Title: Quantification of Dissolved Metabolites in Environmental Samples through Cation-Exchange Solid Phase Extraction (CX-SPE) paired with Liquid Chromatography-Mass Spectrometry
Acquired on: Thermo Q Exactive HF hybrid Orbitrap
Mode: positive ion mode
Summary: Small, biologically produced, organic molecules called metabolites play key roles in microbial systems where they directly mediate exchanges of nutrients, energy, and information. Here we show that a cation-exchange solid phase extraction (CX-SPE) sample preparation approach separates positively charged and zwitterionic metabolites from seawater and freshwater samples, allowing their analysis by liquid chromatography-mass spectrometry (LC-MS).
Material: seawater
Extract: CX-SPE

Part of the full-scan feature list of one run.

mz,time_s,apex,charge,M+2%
281.150,635,1.4e4,-,-
164.107,635,1.3e4,-,-
154.086,636,1.4e4,-,-
448.692,637,2.1e4,-,-
113.046,637,1.5e4,-,-
293.039,637,1.5e4,-,-
136.022,638,4.9e4,-,-
133.062,638,2.1e4,-,-
250.178,638,1.9e4,-,-
89.060,638,1.6e4,-,-
203.103,638,1.5e4,-,-
170.097,638,1.5e4,-,-
98.985,638,1.4e4,-,-
158.077,640,3.4e4,-,-
397.398,641,1.8e4,-,-
229.072,641,1.4e4,-,-
369.102,642,2.0e4,-,-
198.185,642,1.8e4,-,-
233.112,642,1.5e4,-,-
67.030,642,1.5e4,-,-
164.093,643,1.6e4,-,-
170.129,643,1.4e4,-,-
130.098,644,4.4e4,-,-
128.118,644,2.7e4,-,-
116.082,644,2.3e4,-,-
169.109,644,2.2e4,-,-
153.114,644,2.2e4,-,-
141.074,644,2.1e4,-,-
181.109,644,1.9e4,-,-
114.055,644,1.6e4,-,-
86.072,644,1.6e4,-,-
411.261,644,1.4e4,-,-
421.173,644,1.4e4,-,-
156.113,644,1.3e4,-,-
251.223,644,1.3e4,-,-
127.050,645,1.7e4,-,-
430.023,645,2.5e4,-,-
515.988,645,1.6e4,-,-
336.181,647,1.7e4,-,-
448.194,648,4.0e4,-,-
124.100,648,2.4e4,-,-
587.751,648,1.5e4,-,-
150.092,648,1.3e4,-,-
181.097,648,1.3e4,-,-
243.149,648,1.4e4,-,-
407.050,648,1.3e4,-,-
158.118,649,1.4e4,-,-
136.022,650,5.6e4,-,-
175.098,650,1.4e4,-,-
156.102,650,1.4e4,-,-
396.916,650,1.3e4,-,-
137.038,651,4.2e4,-,-
233.124,651,3.5e4,-,-
147.077,651,3.4e4,-,-
348.126,651,3.0e4,-,-
175.072,651,2.5e4,-,-
214.127,651,2.2e4,-,-
315.301,651,1.8e4,-,-
397.974,651,1.6e4,-,-
229.199,651,1.5e4,-,-
152.071,651,1.4e4,-,-
124.040,652,5.7e4,-,-
133.063,652,2.4e4,-,-
206.103,652,2.3e4,-,-
358.162,652,1.9e4,-,-
343.054,652,1.4e4,-,-
370.108,652,1.4e4,-,-
141.066,653,2.7e4,-,-
275.278,653,2.4e4,-,-
173.071,653,1.9e4,-,-
177.030,653,1.5e4,-,-
132.066,653,1.4e4,-,-
155.082,653,1.3e4,-,-
227.139,653,1.3e4,-,-
106.053,656,4.6e4,-,-
140.034,657,3.0e4,-,-
353.207,657,2.7e4,-,-
67.030,657,1.5e4,-,-
136.022,658,5.4e4,-,-
152.118,658,1.6e4,-,-
68.050,658,1.4e4,-,-
153.066,658,1.3e4,-,-
515.988,659,2.0e4,-,-
160.108,659,1.8e4,-,-
407.050,659,1.6e4,-,-
304.176,659,1.5e4,-,-
136.994,659,1.3e4,-,-
216.097,660,1.6e4,-,-
150.113,661,1.5e4,-,-
678.997,662,1.6e4,-,-
536.166,662,1.4e4,-,-
229.072,662,1.3e4,-,-
291.069,663,2.2e4,-,-
112.040,663,2.0e4,-,-
135.044,663,1.5e4,-,-
313.996,664,1.9e4,-,-
170.097,664,1.5e4,-,-
166.086,664,1.5e4,-,-
157.134,664,1.4e4,-,-
181.097,664,1.4e4,-,-
252.144,665,6.2e4,-,-
136.022,665,6.2e4,-,-
140.057,665,3.0e4,-,-
225.087,665,1.6e4,-,-
195.113,665,1.6e4,-,-
256.264,665,1.5e4,-,-
217.107,665,1.4e4,-,-
114.055,665,1.3e4,-,-
179.074,666,5.5e4,-,-
128.118,666,1.7e4,-,-
86.072,666,1.7e4,-,-
116.082,666,1.6e4,-,-
184.108,666,1.5e4,-,-
215.103,667,1.4e4,-,-
63.064,670,1.5e4,-,-
315.301,671,1.5e4,-,-
137.071,671,1.4e4,-,-
159.113,672,2.0e4,-,-
152.071,673,1.5e4,-,-
393.291,673,1.4e4,-,-
338.870,673,1.4e4,-,-
180.102,674,1.6e4,-,-
399.891,674,1.5e4,-,-
245.079,674,5.2e4,-,-
133.063,674,2.1e4,-,-
397.974,674,1.8e4,-,-
153.102,674,1.7e4,-,-
128.071,674,1.3e4,-,-
106.050,675,5.6e4,-,-
136.022,675,5.4e4,-,-
229.199,675,2.0e4,-,-
216.096,675,1.9e4,-,-
169.097,675,1.5e4,-,-
160.023,675,1.3e4,-,-
130.098,676,4.3e4,-,-
128.118,676,2.4e4,-,-
116.082,676,2.3e4,-,-
100.040,676,2.0e4,-,-
139.098,676,2.0e4,-,-
170.129,676,1.9e4,-,-
353.207,676,1.7e4,-,-
115.051,676,1.5e4,-,-
89.060,676,1.3e4,-,-
416.373,676,1.3e4,-,-
412.993,677,2.0e4,-,-
279.903,677,1.7e4,-,-
186.222,677,1.6e4,-,-
261.121,677,1.5e4,-,-
89.108,677,1.4e4,-,-
229.072,677,1.4e4,-,-
454.978,677,1.3e4,-,-
175.098,677,1.3e4,-,-
376.041,678,3.9e4,-,-
474.997,678,3.8e4,-,-
678.997,678,1.7e4,-,-
256.264,678,1.3e4,-,-
141.047,680,5.2e4,-,-
151.062,680,3.6e4,-,-
587.750,680,1.8e4,-,-
452.322,680,1.6e4,-,-
371.092,680,1.4e4,-,-
352.059,681,5.7e4,-,-
453.015,681,5.5e4,-,-
431.033,681,5.1e4,-,-
419.001,681,3.6e4,-,-
564.144,681,3.5e4,-,-
608.107,681,2.7e4,-,-
134.071,681,1.7e4,-,-
108.056,681,1.7e4,-,-
304.176,681,1.4e4,-,-
133.063,682,2.0e4,-,-
407.050,682,1.5e4,-,-
246.134,682,1.4e4,-,-
157.134,682,1.3e4,-,-
355.060,684,3.1e4,-,-
156.102,684,1.4e4,-,-
421.173,684,1.3e4,-,-
586.125,686,2.3e4,-,-
316.015,686,1.3e4,-,-
233.915,686,1.3e4,-,-
393.291,686,1.3e4,-,-
159.113,686,1.3e4,-,-
179.065,691,3.9e4,-,-
213.094,692,4.0e4,-,-
210.998,692,1.8e4,-,-
133.063,693,1.8e4,-,-
413.266,693,1.8e4,-,-
298.176,693,1.4e4,-,-
150.014,693,1.3e4,-,-
139.098,694,1.9e4,-,-
152.118,694,1.3e4,-,-
439.211,694,1.3e4,-,-
126.970,694,1.3e4,-,-
137.082,695,2.3e4,-,-
170.129,695,1.9e4,-,-
141.102,695,1.3e4,-,-
67.030,695,1.3e4,-,-
227.224,697,1.3e4,-,-
146.092,699,6.4e4,-,-
149.060,700,1.4e4,-,-
